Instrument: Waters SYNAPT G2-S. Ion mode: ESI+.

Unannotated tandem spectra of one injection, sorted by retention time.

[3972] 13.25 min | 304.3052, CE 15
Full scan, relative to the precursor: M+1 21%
No. | mz | RelativeIntensity %
1 | 58.0656 | 17
2 | 91.0548 | 20
3 | 121.0648 | 3
4 | 150.1001 | 5
5 | 153.1154 | 3
6 | 186.0647 | 5
7 | 188.1410 | 3
8 | 191.1660 | 4
9 | 212.2394 | 57
10 | 212.2706 | 3
11 | 217.7933 | 3
12 | 304.3026 | 100

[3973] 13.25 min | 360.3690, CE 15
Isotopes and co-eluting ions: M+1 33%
No. | mz | RelativeIntensity %
1 | 91.0550 | 11
2 | 110.0977 | 2
3 | 149.1341 | 2
4 | 167.1475 | 1
5 | 253.2411 | 2
6 | 268.3024 | 32
7 | 269.3060 | 6
8 | 270.2434 | 2
9 | 317.9091 | 3
10 | 328.2312 | 2
11 | 328.9672 | 2
12 | 334.7148 | 5
13 | 360.3683 | 100

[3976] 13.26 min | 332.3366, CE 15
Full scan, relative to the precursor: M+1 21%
No. | mz | RelativeIntensity %
1 | 91.0545 | 14
2 | 92.0569 | 3
3 | 240.2714 | 32
4 | 241.2757 | 8
5 | 302.0868 | 1
6 | 332.3364 | 100

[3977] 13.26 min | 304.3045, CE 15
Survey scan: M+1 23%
No. | mz | RelativeIntensity %
1 | 65.0404 | 4
2 | 91.0501 | 7
3 | 91.0543 | 13
4 | 92.0567 | 7
5 | 143.1192 | 4
6 | 170.9345 | 5
7 | 212.2396 | 50
8 | 212.2457 | 13
9 | 213.2450 | 9
10 | 227.1843 | 4
11 | 245.1178 | 7
12 | 258.7661 | 17
13 | 284.3012 | 4
14 | 304.3029 | 100

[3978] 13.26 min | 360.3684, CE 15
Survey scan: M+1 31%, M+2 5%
No. | mz | RelativeIntensity %
1 | 91.0549 | 12
2 | 92.0615 | 4
3 | 134.0609 | 3
4 | 178.1626 | 6
5 | 178.8773 | 3
6 | 220.9320 | 3
7 | 252.2333 | 3
8 | 252.3010 | 3
9 | 252.9017 | 3
10 | 254.2495 | 3
11 | 268.3033 | 49
12 | 269.3088 | 3
13 | 286.3396 | 14
14 | 360.3694 | 100

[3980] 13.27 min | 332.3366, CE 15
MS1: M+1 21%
No. | mz | RelativeIntensity %
1 | 91.0545 | 10
2 | 240.2724 | 42
3 | 241.2745 | 10
4 | 332.3370 | 100

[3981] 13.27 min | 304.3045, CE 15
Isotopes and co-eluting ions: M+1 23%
No. | mz | RelativeIntensity %
1 | 91.0554 | 18
2 | 92.0583 | 4
3 | 160.0854 | 2
4 | 177.0921 | 3
5 | 195.0919 | 3
6 | 201.0488 | 8
7 | 202.0736 | 4
8 | 211.8564 | 2
9 | 212.2407 | 48
10 | 213.0544 | 3
11 | 213.2426 | 12
12 | 219.1190 | 4
13 | 304.3043 | 100

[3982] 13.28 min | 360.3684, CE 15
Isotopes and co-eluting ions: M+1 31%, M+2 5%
No. | mz | RelativeIntensity %
1 | 91.0549 | 17
2 | 196.7814 | 3
3 | 205.1941 | 4
4 | 218.0883 | 5
5 | 237.1175 | 2
6 | 243.1664 | 2
7 | 254.2476 | 2
8 | 256.0945 | 2
9 | 268.3025 | 27
10 | 269.3101 | 7
11 | 270.2435 | 4
12 | 277.1287 | 2
13 | 354.0190 | 3
14 | 360.3676 | 100

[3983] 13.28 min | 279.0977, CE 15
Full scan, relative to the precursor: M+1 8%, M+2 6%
No. | mz | RelativeIntensity %
1 | 133.0204 | 6
2 | 171.0377 | 4
3 | 173.0536 | 6
4 | 183.0405 | 18
5 | 201.0491 | 91
6 | 202.0533 | 24
7 | 239.0667 | 4
8 | 279.0961 | 100

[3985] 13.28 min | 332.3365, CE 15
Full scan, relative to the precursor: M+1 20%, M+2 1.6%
No. | mz | RelativeIntensity %
1 | 91.0547 | 18
2 | 92.0585 | 4
3 | 240.2716 | 45
4 | 241.2747 | 10
5 | 296.3201 | 2
6 | 332.3358 | 100

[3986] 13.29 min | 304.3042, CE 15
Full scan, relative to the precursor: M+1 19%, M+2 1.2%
No. | mz | RelativeIntensity %
1 | 52.0400 | 2
2 | 58.0642 | 4
3 | 91.0555 | 20
4 | 123.8595 | 3
5 | 150.0894 | 2
6 | 193.1110 | 2
7 | 212.2404 | 33
8 | 213.2451 | 4
9 | 250.9662 | 2
10 | 252.8690 | 2
11 | 267.0065 | 2
12 | 288.2395 | 2
13 | 288.6925 | 2
14 | 304.3053 | 100

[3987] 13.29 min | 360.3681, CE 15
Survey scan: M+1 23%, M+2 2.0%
No. | mz | RelativeIntensity %
1 | 91.0554 | 14
2 | 92.0578 | 3
3 | 135.1196 | 3
4 | 152.1151 | 4
5 | 201.0382 | 5
6 | 225.1915 | 3
7 | 268.3039 | 15
8 | 269.3071 | 4
9 | 269.3146 | 4
10 | 276.7785 | 16
11 | 325.9922 | 3
12 | 326.9964 | 3
13 | 354.7141 | 5
14 | 360.3690 | 100

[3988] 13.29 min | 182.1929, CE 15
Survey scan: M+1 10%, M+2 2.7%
No. | mz | RelativeIntensity %
1 | 59.0033 | 100
2 | 80.0501 | 7
3 | 93.6882 | 5
4 | 109.0615 | 7
5 | 168.5458 | 19

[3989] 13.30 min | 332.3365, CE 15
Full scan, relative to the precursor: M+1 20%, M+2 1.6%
No. | mz | RelativeIntensity %
1 | 91.0547 | 16
2 | 92.0578 | 3
3 | 240.2724 | 50
4 | 241.2770 | 8
5 | 332.3360 | 100

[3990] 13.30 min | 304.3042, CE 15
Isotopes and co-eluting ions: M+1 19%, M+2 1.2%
No. | mz | RelativeIntensity %
1 | 91.0553 | 45
2 | 148.0878 | 4
3 | 189.1931 | 6
4 | 200.9915 | 8
5 | 212.2033 | 3
6 | 212.2397 | 53
7 | 213.2434 | 7
8 | 222.9407 | 5
9 | 241.1313 | 4
10 | 277.1428 | 8
11 | 289.2199 | 3
12 | 304.3040 | 100

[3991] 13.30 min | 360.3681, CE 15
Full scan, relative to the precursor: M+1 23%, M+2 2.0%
No. | mz | RelativeIntensity %
1 | 79.0521 | 2
2 | 91.0551 | 12
3 | 128.9828 | 3
4 | 261.1619 | 4
5 | 268.2349 | 3
6 | 268.3040 | 53
7 | 269.3022 | 11
8 | 273.1432 | 3
9 | 315.1141 | 3
10 | 324.9899 | 2
11 | 327.9756 | 3
12 | 329.7850 | 2
13 | 356.8992 | 2
14 | 360.3672 | 100

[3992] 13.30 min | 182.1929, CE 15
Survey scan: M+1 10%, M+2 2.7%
No. | mz | RelativeIntensity %
1 | 77.0391 | 22
2 | 84.0841 | 72
3 | 141.0688 | 34
4 | 148.1108 | 21
5 | 165.0993 | 55
6 | 167.1279 | 52
7 | 182.1943 | 100

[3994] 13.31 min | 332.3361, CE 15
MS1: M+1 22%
No. | mz | RelativeIntensity %
1 | 91.0552 | 25
2 | 240.2720 | 66
3 | 241.2751 | 6
4 | 242.2790 | 3
5 | 332.3359 | 100

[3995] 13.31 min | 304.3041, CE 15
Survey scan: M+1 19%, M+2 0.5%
No. | mz | RelativeIntensity %
1 | 91.0546 | 43
2 | 121.0304 | 3
3 | 175.1321 | 5
4 | 192.1409 | 5
5 | 193.0885 | 2
6 | 200.9243 | 4
7 | 212.2387 | 32
8 | 212.2456 | 23
9 | 213.0430 | 3
10 | 213.2452 | 5
11 | 213.2544 | 3
12 | 261.0302 | 5
13 | 274.1016 | 3
14 | 304.3050 | 100

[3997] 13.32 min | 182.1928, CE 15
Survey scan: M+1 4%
No. | mz | RelativeIntensity %
1 | 67.0541 | 37
2 | 100.1126 | 100
3 | 142.0441 | 65
4 | 182.1930 | 84

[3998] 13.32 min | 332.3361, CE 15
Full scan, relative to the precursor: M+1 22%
No. | mz | RelativeIntensity %
1 | 91.0546 | 15
2 | 240.2715 | 43
3 | 241.2751 | 7
4 | 332.3358 | 100

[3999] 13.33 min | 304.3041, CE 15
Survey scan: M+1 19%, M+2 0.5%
No. | mz | RelativeIntensity %
1 | 91.0557 | 27
2 | 116.0612 | 3
3 | 119.0860 | 3
4 | 129.0722 | 2
5 | 136.1119 | 3
6 | 156.0752 | 3
7 | 212.2417 | 37
8 | 213.2399 | 4
9 | 213.2471 | 17
10 | 235.0436 | 3
11 | 250.9785 | 4
12 | 288.1301 | 3
13 | 301.7451 | 4
14 | 304.3040 | 100

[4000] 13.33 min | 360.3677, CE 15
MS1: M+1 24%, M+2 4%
No. | mz | RelativeIntensity %
1 | 71.0881 | 4
2 | 91.0522 | 6
3 | 91.0557 | 6
4 | 114.0918 | 4
5 | 207.1117 | 3
6 | 210.1944 | 3
7 | 254.2513 | 5
8 | 265.0729 | 3
9 | 268.3028 | 42
10 | 269.3048 | 15
11 | 270.2466 | 14
12 | 301.2229 | 4
13 | 340.7360 | 4
14 | 360.3673 | 100

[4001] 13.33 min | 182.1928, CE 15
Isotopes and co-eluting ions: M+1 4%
No. | mz | RelativeIntensity %
1 | 100.1115 | 100
2 | 110.0732 | 94
3 | 120.1271 | 75
4 | 165.1076 | 78
5 | 182.1910 | 87

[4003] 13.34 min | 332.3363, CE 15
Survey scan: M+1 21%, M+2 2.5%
No. | mz | RelativeIntensity %
1 | 91.0546 | 26
2 | 92.0593 | 3
3 | 240.2717 | 61
4 | 241.2757 | 15
5 | 332.3365 | 100

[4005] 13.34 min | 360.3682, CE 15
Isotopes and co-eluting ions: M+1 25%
No. | mz | RelativeIntensity %
1 | 85.0666 | 4
2 | 91.0548 | 18
3 | 99.0798 | 3
4 | 138.0531 | 3
5 | 226.9748 | 4
6 | 243.1665 | 2
7 | 268.3045 | 44
8 | 268.3107 | 13
9 | 269.3098 | 10
10 | 271.1316 | 2
11 | 326.9684 | 3
12 | 336.7706 | 2
13 | 344.2316 | 5
14 | 360.3684 | 100

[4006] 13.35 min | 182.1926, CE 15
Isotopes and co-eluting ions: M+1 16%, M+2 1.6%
No. | mz | RelativeIntensity %
1 | 100.0987 | 100
2 | 100.1114 | 46
3 | 136.0769 | 72
4 | 148.0522 | 30
5 | 167.1177 | 26

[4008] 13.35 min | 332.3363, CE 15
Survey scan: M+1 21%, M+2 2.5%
No. | mz | RelativeIntensity %
1 | 91.0548 | 27
2 | 92.0563 | 2
3 | 238.2095 | 3
4 | 240.2723 | 42
5 | 241.2678 | 2
6 | 241.2742 | 6
7 | 332.3362 | 100

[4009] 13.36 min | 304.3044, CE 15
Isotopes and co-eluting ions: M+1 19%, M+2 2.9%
No. | mz | RelativeIntensity %
1 | 91.0551 | 30
2 | 172.1170 | 3
3 | 178.0979 | 3
4 | 212.2402 | 48
5 | 213.2382 | 4
6 | 214.2443 | 4
7 | 232.0589 | 3
8 | 304.3038 | 100

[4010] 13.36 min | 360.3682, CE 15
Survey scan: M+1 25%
No. | mz | RelativeIntensity %
1 | 91.0557 | 24
2 | 120.0851 | 4
3 | 136.1148 | 3
4 | 151.1140 | 8
5 | 190.1117 | 4
6 | 228.2066 | 2
7 | 268.3042 | 54
8 | 269.3092 | 15
9 | 360.3683 | 100

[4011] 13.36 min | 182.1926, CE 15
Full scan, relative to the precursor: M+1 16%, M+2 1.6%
No. | mz | RelativeIntensity %
1 | 83.0859 | 73
2 | 95.0610 | 43
3 | 100.1094 | 50
4 | 100.9583 | 34
5 | 108.0811 | 100
6 | 153.1163 | 89
7 | 182.1930 | 68

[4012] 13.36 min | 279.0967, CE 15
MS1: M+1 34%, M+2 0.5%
No. | mz | RelativeIntensity %
1 | 106.0672 | 10
2 | 133.0227 | 6
3 | 154.0795 | 22
4 | 169.1000 | 5
5 | 171.0371 | 8
6 | 172.0895 | 7
7 | 173.0502 | 13
8 | 201.0489 | 100
9 | 202.0505 | 11
10 | 203.0581 | 5
11 | 246.1713 | 8
12 | 248.9917 | 4
13 | 279.0977 | 73

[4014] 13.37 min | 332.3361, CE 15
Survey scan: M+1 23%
No. | mz | RelativeIntensity %
1 | 91.0549 | 24
2 | 240.2720 | 51
3 | 241.2748 | 11
4 | 332.3371 | 100

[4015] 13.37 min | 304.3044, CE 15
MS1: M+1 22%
No. | mz | RelativeIntensity %
1 | 91.0548 | 67
2 | 92.0588 | 4
3 | 206.1640 | 4
4 | 209.7888 | 7
5 | 212.2404 | 69
6 | 213.2427 | 4
7 | 214.2428 | 3
8 | 300.9823 | 11
9 | 304.3052 | 100

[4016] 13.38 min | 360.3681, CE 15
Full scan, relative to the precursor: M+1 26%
No. | mz | RelativeIntensity %
1 | 90.9893 | 3
2 | 91.0553 | 9
3 | 135.1192 | 3
4 | 179.1202 | 3
5 | 185.9649 | 4
6 | 238.2544 | 2
7 | 244.1385 | 3
8 | 268.3052 | 52
9 | 269.0304 | 2
10 | 269.3017 | 5
11 | 272.2618 | 4
12 | 360.3683 | 100

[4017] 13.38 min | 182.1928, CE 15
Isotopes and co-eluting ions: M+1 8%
No. | mz | RelativeIntensity %
1 | 100.1116 | 74
2 | 137.1147 | 100
3 | 149.0709 | 82
4 | 155.1240 | 49
5 | 166.0988 | 77

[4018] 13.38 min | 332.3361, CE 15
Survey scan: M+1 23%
No. | mz | RelativeIntensity %
1 | 91.0554 | 23
2 | 232.1759 | 2
3 | 240.2713 | 46
4 | 241.2773 | 9
5 | 322.7416 | 5
6 | 332.3361 | 100

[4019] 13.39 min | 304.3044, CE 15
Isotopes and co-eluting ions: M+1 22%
No. | mz | RelativeIntensity %
1 | 77.0381 | 3
2 | 91.0557 | 30
3 | 92.0592 | 10
4 | 147.9023 | 2
5 | 198.9403 | 2
6 | 212.2414 | 42
7 | 213.2399 | 5
8 | 214.2514 | 3
9 | 291.1471 | 2
10 | 304.3053 | 100

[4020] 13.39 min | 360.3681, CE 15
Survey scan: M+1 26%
No. | mz | RelativeIntensity %
1 | 91.0551 | 48
2 | 137.1150 | 3
3 | 147.1179 | 3
4 | 166.1333 | 4
5 | 202.1841 | 3
6 | 225.1880 | 5
7 | 268.3031 | 57
8 | 268.7938 | 2
9 | 269.3091 | 10
10 | 270.2451 | 3
11 | 271.2506 | 4
12 | 326.9873 | 3
13 | 360.3674 | 100

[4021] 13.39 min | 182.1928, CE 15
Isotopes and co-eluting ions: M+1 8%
No. | mz | RelativeIntensity %
1 | 83.0840 | 20
2 | 92.0586 | 17
3 | 96.0684 | 28
4 | 111.0653 | 35
5 | 182.1937 | 100

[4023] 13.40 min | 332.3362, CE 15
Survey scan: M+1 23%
No. | mz | RelativeIntensity %
1 | 91.0549 | 18
2 | 92.0588 | 2
3 | 240.2716 | 48
4 | 241.2744 | 10
5 | 332.3355 | 100

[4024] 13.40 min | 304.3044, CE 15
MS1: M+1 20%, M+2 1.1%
No. | mz | RelativeIntensity %
1 | 58.0671 | 5
2 | 91.0551 | 52
3 | 92.0597 | 3
4 | 126.1047 | 4
5 | 192.1545 | 4
6 | 203.0835 | 3
7 | 206.9964 | 4
8 | 212.2382 | 75
9 | 213.2366 | 3
10 | 213.2438 | 19
11 | 216.7559 | 6
12 | 304.3040 | 100

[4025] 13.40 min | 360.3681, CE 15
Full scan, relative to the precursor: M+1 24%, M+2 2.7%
No. | mz | RelativeIntensity %
1 | 63.9421 | 4
2 | 91.0547 | 32
3 | 111.0808 | 2
4 | 119.9429 | 2
5 | 135.1196 | 3
6 | 195.0886 | 3
7 | 268.3040 | 53
8 | 269.2694 | 3
9 | 269.3060 | 5
10 | 270.2433 | 8
11 | 327.0322 | 4
12 | 327.3128 | 2
13 | 336.6932 | 3
14 | 360.3673 | 100

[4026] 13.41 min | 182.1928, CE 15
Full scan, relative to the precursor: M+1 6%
No. | mz | RelativeIntensity %
1 | 79.0544 | 61
2 | 83.0859 | 37
3 | 100.1116 | 95
4 | 131.0781 | 100
5 | 136.1152 | 85

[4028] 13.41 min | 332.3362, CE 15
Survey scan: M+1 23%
No. | mz | RelativeIntensity %
1 | 91.0546 | 21
2 | 240.2713 | 50
3 | 241.2747 | 5
4 | 332.3360 | 100

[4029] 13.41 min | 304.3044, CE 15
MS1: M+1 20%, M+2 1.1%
No. | mz | RelativeIntensity %
1 | 91.0545 | 40
2 | 92.0583 | 4
3 | 133.0657 | 6
4 | 176.9185 | 3
5 | 199.1004 | 3
6 | 212.2398 | 60
7 | 213.2430 | 8
8 | 248.7673 | 5
9 | 255.2027 | 3
10 | 262.2182 | 5
11 | 286.1691 | 3
12 | 287.1015 | 3
13 | 304.3047 | 100

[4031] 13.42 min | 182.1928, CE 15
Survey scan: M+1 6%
No. | mz | RelativeIntensity %
1 | 138.0673 | 54
2 | 153.1145 | 80
3 | 155.9488 | 36
4 | 182.1935 | 100

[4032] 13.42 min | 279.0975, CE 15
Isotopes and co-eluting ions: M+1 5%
No. | mz | RelativeIntensity %
1 | 93.0313 | 4
2 | 124.0345 | 5
3 | 129.0707 | 7
4 | 133.0235 | 6
5 | 134.0255 | 5
6 | 154.0786 | 9
7 | 170.0331 | 4
8 | 173.0537 | 6
9 | 201.0495 | 100
10 | 202.0535 | 11
11 | 240.1256 | 13
12 | 240.1584 | 10
13 | 279.0967 | 44

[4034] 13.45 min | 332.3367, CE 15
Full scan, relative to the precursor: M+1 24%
No. | mz | RelativeIntensity %
1 | 58.0661 | 2
2 | 91.0551 | 18
3 | 188.9701 | 2
4 | 240.2718 | 41
5 | 241.2738 | 9
6 | 332.3358 | 100

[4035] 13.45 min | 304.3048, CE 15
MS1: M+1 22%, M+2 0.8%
No. | mz | RelativeIntensity %
1 | 65.0371 | 4
2 | 91.0554 | 40
3 | 176.1030 | 3
4 | 180.1381 | 4
5 | 186.9196 | 3
6 | 188.7901 | 6
7 | 191.9587 | 4
8 | 212.2400 | 50
9 | 213.2449 | 8
10 | 233.7473 | 8
11 | 241.2310 | 3
12 | 256.7558 | 4
13 | 261.2357 | 5
14 | 304.3040 | 100

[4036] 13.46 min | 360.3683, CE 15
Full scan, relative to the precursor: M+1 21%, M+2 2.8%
No. | mz | RelativeIntensity %
1 | 91.0550 | 41
2 | 119.0828 | 4
3 | 176.0562 | 3
4 | 214.2574 | 3
5 | 227.2002 | 3
6 | 254.2509 | 3
7 | 268.3031 | 39
8 | 269.3040 | 5
9 | 270.3083 | 6
10 | 282.0102 | 4
11 | 283.1993 | 5
12 | 326.9395 | 4
13 | 344.7985 | 3
14 | 360.3686 | 100

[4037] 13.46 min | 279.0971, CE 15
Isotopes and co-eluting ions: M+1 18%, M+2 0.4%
No. | mz | RelativeIntensity %
1 | 77.0383 | 6
2 | 107.0624 | 10
3 | 140.1076 | 9
4 | 150.1081 | 7
5 | 170.0303 | 9
6 | 171.0364 | 9
7 | 173.0561 | 13
8 | 186.0270 | 4
9 | 196.8655 | 8
10 | 199.9127 | 35
11 | 201.0491 | 100
12 | 202.0497 | 5
13 | 248.9950 | 8
14 | 279.0982 | 82

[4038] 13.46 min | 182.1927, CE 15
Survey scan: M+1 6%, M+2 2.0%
No. | mz | RelativeIntensity %
1 | 83.0850 | 100
2 | 110.0727 | 66

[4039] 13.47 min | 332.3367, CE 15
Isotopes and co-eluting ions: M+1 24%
No. | mz | RelativeIntensity %
1 | 91.0552 | 28
2 | 240.2727 | 50
3 | 241.2748 | 9
4 | 332.3362 | 100

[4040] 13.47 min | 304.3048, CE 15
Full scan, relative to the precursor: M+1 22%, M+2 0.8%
No. | mz | RelativeIntensity %
1 | 91.0518 | 4
2 | 91.0566 | 25
3 | 142.0417 | 7
4 | 165.0497 | 5
5 | 166.1404 | 10
6 | 197.1076 | 6
7 | 212.1494 | 3
8 | 212.2389 | 39
9 | 212.2455 | 9
10 | 213.2436 | 8
11 | 216.2568 | 4
12 | 269.1617 | 6
13 | 289.2173 | 6
14 | 304.3040 | 100

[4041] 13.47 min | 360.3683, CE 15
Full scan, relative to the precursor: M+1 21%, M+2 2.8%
No. | mz | RelativeIntensity %
1 | 91.0549 | 15
2 | 173.0853 | 3
3 | 207.1809 | 3
4 | 225.1871 | 2
5 | 237.0519 | 3
6 | 254.2510 | 3
7 | 268.3010 | 13
8 | 268.3073 | 19
9 | 269.3096 | 7
10 | 270.2501 | 2
11 | 272.2561 | 3
12 | 313.9005 | 3
13 | 356.3470 | 5
14 | 360.3672 | 100

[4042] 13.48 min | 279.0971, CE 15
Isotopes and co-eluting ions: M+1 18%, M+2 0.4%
No. | mz | RelativeIntensity %
1 | 77.0382 | 6
2 | 115.0567 | 4
3 | 123.0017 | 8
4 | 133.0543 | 7
5 | 152.0640 | 12
6 | 171.0392 | 14
7 | 175.0612 | 8
8 | 183.0365 | 6
9 | 201.0497 | 100
10 | 202.0531 | 34
11 | 204.0783 | 6
12 | 225.1137 | 4
13 | 235.1998 | 6
14 | 279.0969 | 80

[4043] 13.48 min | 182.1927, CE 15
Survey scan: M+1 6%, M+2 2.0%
No. | mz | RelativeIntensity %
1 | 83.0880 | 61
2 | 100.1116 | 100
3 | 112.0894 | 65
4 | 138.0660 | 64
5 | 182.1930 | 52

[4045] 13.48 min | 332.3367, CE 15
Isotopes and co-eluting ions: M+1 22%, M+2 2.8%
No. | mz | RelativeIntensity %
1 | 91.0548 | 13
2 | 240.2724 | 45
3 | 241.2743 | 7
4 | 332.3363 | 100

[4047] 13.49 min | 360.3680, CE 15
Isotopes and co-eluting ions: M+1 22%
No. | mz | RelativeIntensity %
1 | 91.0559 | 18
2 | 97.0647 | 3
3 | 109.1049 | 4
4 | 189.1648 | 3
5 | 244.1896 | 5
6 | 244.8510 | 4
7 | 254.2543 | 3
8 | 268.3033 | 42
9 | 269.3076 | 7
10 | 274.1889 | 3
11 | 298.9196 | 3
12 | 320.2998 | 3
13 | 341.3664 | 3
14 | 360.3671 | 100

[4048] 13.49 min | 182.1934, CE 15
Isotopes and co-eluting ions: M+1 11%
No. | mz | RelativeIntensity %
1 | 71.0587 | 100
2 | 95.0885 | 95
3 | 142.9740 | 71

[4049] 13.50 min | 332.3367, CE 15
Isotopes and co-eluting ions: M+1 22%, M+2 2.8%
No. | mz | RelativeIntensity %
1 | 91.0545 | 16
2 | 92.0578 | 2
3 | 240.2717 | 50
4 | 241.2759 | 7
5 | 332.3365 | 100

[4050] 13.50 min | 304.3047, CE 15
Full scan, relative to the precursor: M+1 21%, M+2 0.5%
No. | mz | RelativeIntensity %
1 | 91.0543 | 30
2 | 92.0594 | 4
3 | 212.2399 | 88
4 | 213.2426 | 4
5 | 261.9049 | 4
6 | 288.2306 | 7
7 | 304.3049 | 100

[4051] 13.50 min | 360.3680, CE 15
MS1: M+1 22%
No. | mz | RelativeIntensity %
1 | 91.0522 | 5
2 | 91.0558 | 13
3 | 187.0816 | 3
4 | 200.1102 | 3
5 | 253.2408 | 3
6 | 254.2538 | 5
7 | 268.3058 | 25
8 | 269.3092 | 7
9 | 270.3046 | 3
10 | 303.7036 | 3
11 | 326.9725 | 2
12 | 337.8409 | 12
13 | 343.7018 | 5
14 | 360.3679 | 100

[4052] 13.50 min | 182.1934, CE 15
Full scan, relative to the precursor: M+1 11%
No. | mz | RelativeIntensity %
1 | 96.0454 | 23
2 | 170.0982 | 31
3 | 176.6658 | 100

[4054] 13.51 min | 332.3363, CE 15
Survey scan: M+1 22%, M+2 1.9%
No. | mz | RelativeIntensity %
1 | 91.0550 | 16
2 | 240.2720 | 55
3 | 241.2757 | 5
4 | 332.3366 | 100

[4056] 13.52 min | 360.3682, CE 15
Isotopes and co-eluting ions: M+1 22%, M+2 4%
No. | mz | RelativeIntensity %
1 | 91.0540 | 8
2 | 133.0311 | 2
3 | 209.1871 | 2
4 | 219.8261 | 2
5 | 250.2174 | 2
6 | 254.2544 | 3
7 | 268.3031 | 28
8 | 269.3101 | 3
9 | 270.2486 | 3
10 | 276.0341 | 3
11 | 294.9208 | 3
12 | 303.7150 | 4
13 | 337.1906 | 2
14 | 360.3688 | 100

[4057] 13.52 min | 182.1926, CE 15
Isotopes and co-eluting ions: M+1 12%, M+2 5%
No. | mz | RelativeIntensity %
1 | 71.0623 | 23
2 | 95.0594 | 13
3 | 100.1100 | 15
4 | 110.0736 | 14
5 | 124.0808 | 12
6 | 128.0588 | 11
7 | 137.0587 | 19
8 | 141.0912 | 24
9 | 158.1061 | 100
10 | 166.1223 | 20
11 | 182.1907 | 6
12 | 182.1949 | 19

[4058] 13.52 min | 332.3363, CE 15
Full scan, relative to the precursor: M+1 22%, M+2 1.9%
No. | mz | RelativeIntensity %
1 | 91.0549 | 30
2 | 240.2714 | 55
3 | 241.2747 | 7
4 | 332.3368 | 100

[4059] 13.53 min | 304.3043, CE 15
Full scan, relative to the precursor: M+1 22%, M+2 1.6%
No. | mz | RelativeIntensity %
1 | 58.0627 | 4
2 | 58.0671 | 3
3 | 91.0545 | 33
4 | 92.0567 | 5
5 | 123.0822 | 2
6 | 123.0917 | 2
7 | 130.0786 | 3
8 | 164.1540 | 3
9 | 212.2384 | 41
10 | 213.2436 | 3
11 | 289.1134 | 2
12 | 304.3055 | 100

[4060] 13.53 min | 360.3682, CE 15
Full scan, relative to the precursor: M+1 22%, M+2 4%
No. | mz | RelativeIntensity %
1 | 82.0750 | 4
2 | 91.0551 | 18
3 | 103.0582 | 5
4 | 225.1895 | 8
5 | 250.2411 | 17
6 | 268.2949 | 10
7 | 268.3036 | 33
8 | 269.3081 | 5
9 | 270.3082 | 2
10 | 295.3488 | 3
11 | 321.0096 | 3
12 | 327.6798 | 3
13 | 343.1214 | 4
14 | 360.3672 | 100

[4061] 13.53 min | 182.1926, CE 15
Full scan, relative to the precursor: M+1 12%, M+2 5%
No. | mz | RelativeIntensity %
1 | 126.0749 | 100
2 | 130.0675 | 51
3 | 166.9832 | 57
4 | 168.0808 | 62
5 | 182.1902 | 51
6 | 182.1961 | 43

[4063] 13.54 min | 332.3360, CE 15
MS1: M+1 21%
No. | mz | RelativeIntensity %
1 | 91.0551 | 23
2 | 240.2717 | 50
3 | 241.2755 | 8
4 | 332.3364 | 100

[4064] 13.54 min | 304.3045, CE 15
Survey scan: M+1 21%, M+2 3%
No. | mz | RelativeIntensity %
1 | 91.0553 | 26
2 | 97.0088 | 2
3 | 148.9509 | 2
4 | 187.0993 | 4
5 | 188.1461 | 2
6 | 204.1875 | 3
7 | 212.2413 | 38
8 | 213.1614 | 2
9 | 213.2428 | 5
10 | 231.9196 | 3
11 | 238.1559 | 3
12 | 249.1951 | 6
13 | 277.7577 | 3
14 | 304.3040 | 100

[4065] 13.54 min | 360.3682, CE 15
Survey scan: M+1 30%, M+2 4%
No. | mz | RelativeIntensity %
1 | 91.0524 | 6
2 | 91.0558 | 9
3 | 167.1335 | 3
4 | 178.8954 | 4
5 | 194.8645 | 4
6 | 254.2510 | 11
7 | 268.3032 | 38
8 | 270.2441 | 4
9 | 270.3120 | 3
10 | 289.1967 | 6
11 | 316.0923 | 2
12 | 317.3659 | 2
13 | 341.0167 | 3
14 | 360.3673 | 100

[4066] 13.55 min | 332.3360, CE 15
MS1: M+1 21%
No. | mz | RelativeIntensity %
1 | 91.0549 | 15
2 | 240.2714 | 40
3 | 241.2741 | 7
4 | 332.3370 | 100

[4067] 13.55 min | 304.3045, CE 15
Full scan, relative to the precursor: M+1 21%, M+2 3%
No. | mz | RelativeIntensity %
1 | 84.0443 | 4
2 | 91.0547 | 33
3 | 136.1135 | 3
4 | 191.8709 | 3
5 | 212.2395 | 59
6 | 213.2460 | 13
7 | 219.8164 | 5
8 | 230.2485 | 2
9 | 233.7514 | 4
10 | 290.2189 | 3
11 | 304.3033 | 100

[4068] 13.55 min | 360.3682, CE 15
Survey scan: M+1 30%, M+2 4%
No. | mz | RelativeIntensity %
1 | 91.0553 | 18
2 | 92.0608 | 4
3 | 105.0664 | 4
4 | 107.0848 | 2
5 | 192.1439 | 3
6 | 218.1120 | 2
7 | 237.8517 | 2
8 | 239.1444 | 3
9 | 268.1791 | 2
10 | 268.3016 | 35
11 | 269.3102 | 3
12 | 274.2248 | 2
13 | 303.2889 | 4
14 | 360.3684 | 100

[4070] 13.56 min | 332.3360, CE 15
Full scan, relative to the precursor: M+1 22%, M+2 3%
No. | mz | RelativeIntensity %
1 | 91.0548 | 16
2 | 240.2723 | 47
3 | 241.2756 | 13
4 | 332.3357 | 100

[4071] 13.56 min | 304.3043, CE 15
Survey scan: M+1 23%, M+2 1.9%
No. | mz | RelativeIntensity %
1 | 91.0549 | 32
2 | 117.0712 | 4
3 | 121.0645 | 2
4 | 136.0780 | 3
5 | 201.0685 | 5
6 | 212.1725 | 2
7 | 212.2404 | 44
8 | 213.2427 | 9
9 | 222.0938 | 2
10 | 261.9262 | 3
11 | 263.2219 | 2
12 | 267.0225 | 2
13 | 304.3042 | 100

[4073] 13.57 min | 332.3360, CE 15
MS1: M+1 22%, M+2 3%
No. | mz | RelativeIntensity %
1 | 91.0548 | 19
2 | 240.2721 | 45
3 | 241.2731 | 4
4 | 241.2787 | 5
5 | 332.3356 | 100

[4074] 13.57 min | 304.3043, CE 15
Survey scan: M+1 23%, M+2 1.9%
No. | mz | RelativeIntensity %
1 | 91.0567 | 21
2 | 106.0674 | 4
3 | 109.0683 | 4
4 | 116.1192 | 7
5 | 163.1145 | 4
6 | 212.2413 | 69
7 | 213.2450 | 8
8 | 304.3039 | 100

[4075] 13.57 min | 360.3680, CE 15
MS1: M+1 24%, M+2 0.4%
No. | mz | RelativeIntensity %
1 | 91.0549 | 8
2 | 92.0591 | 2
3 | 130.0679 | 3
4 | 135.8484 | 2
5 | 136.0779 | 2
6 | 153.1076 | 2
7 | 203.2420 | 1
8 | 268.3035 | 32
9 | 269.3039 | 2
10 | 270.0316 | 5
11 | 270.2544 | 2
12 | 317.2239 | 3
13 | 317.2667 | 2
14 | 360.3674 | 100

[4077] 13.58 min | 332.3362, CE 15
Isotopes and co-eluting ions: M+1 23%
No. | mz | RelativeIntensity %
1 | 91.0554 | 15
2 | 92.0576 | 3
3 | 240.2715 | 47
4 | 240.8681 | 2
5 | 241.2748 | 12
6 | 242.2791 | 2
7 | 332.3356 | 100

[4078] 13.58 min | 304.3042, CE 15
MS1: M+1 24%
No. | mz | RelativeIntensity %
1 | 58.0654 | 3
2 | 91.0546 | 10
3 | 123.1083 | 2
4 | 212.2376 | 13
5 | 212.2454 | 15
6 | 213.2399 | 4
7 | 219.1818 | 1
8 | 259.9366 | 2
9 | 267.0018 | 1
10 | 269.1560 | 2
11 | 286.9553 | 2
12 | 289.9631 | 1
13 | 295.1586 | 5
14 | 304.3040 | 100

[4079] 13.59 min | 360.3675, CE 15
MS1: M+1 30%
No. | mz | RelativeIntensity %
1 | 91.0551 | 12
2 | 200.0793 | 2
3 | 207.1740 | 2
4 | 225.1854 | 2
5 | 234.1551 | 4
6 | 268.3033 | 50
7 | 269.3039 | 11
8 | 306.0162 | 3
9 | 350.2310 | 4
10 | 360.3688 | 100

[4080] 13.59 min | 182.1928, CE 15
No. | mz | RelativeIntensity %
1 | 106.0420 | 30
2 | 166.0782 | 20
3 | 182.1938 | 100

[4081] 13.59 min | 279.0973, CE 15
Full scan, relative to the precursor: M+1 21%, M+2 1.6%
No. | mz | RelativeIntensity %
1 | 77.0377 | 9
2 | 95.0057 | 8
3 | 163.9835 | 17
4 | 165.1303 | 12
5 | 172.0392 | 7
6 | 173.0511 | 16
7 | 173.0567 | 14
8 | 183.0350 | 8
9 | 183.0408 | 19
10 | 201.0501 | 100
11 | 202.0516 | 28
12 | 206.0186 | 8
13 | 210.1350 | 8
14 | 279.0938 | 34

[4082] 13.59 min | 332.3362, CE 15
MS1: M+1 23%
No. | mz | RelativeIntensity %
1 | 91.0546 | 20
2 | 240.2717 | 46
3 | 241.2731 | 5
4 | 332.3370 | 100

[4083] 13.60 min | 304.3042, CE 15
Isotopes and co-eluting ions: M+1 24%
No. | mz | RelativeIntensity %
1 | 91.0316 | 4
2 | 91.0442 | 7
3 | 91.0549 | 22
4 | 151.1005 | 4
5 | 212.2406 | 92
6 | 213.2397 | 12
7 | 298.0954 | 5
8 | 299.7134 | 6
9 | 304.3040 | 100

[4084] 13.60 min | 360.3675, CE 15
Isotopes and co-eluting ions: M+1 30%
No. | mz | RelativeIntensity %
1 | 91.0544 | 24
2 | 174.0667 | 2
3 | 182.1902 | 2
4 | 209.1929 | 3
5 | 218.8647 | 3
6 | 236.1532 | 2
7 | 247.1537 | 3
8 | 254.2509 | 2
9 | 256.2693 | 5
10 | 268.3037 | 33
11 | 269.3066 | 14
12 | 270.2494 | 4
13 | 308.8919 | 2
14 | 360.3678 | 100
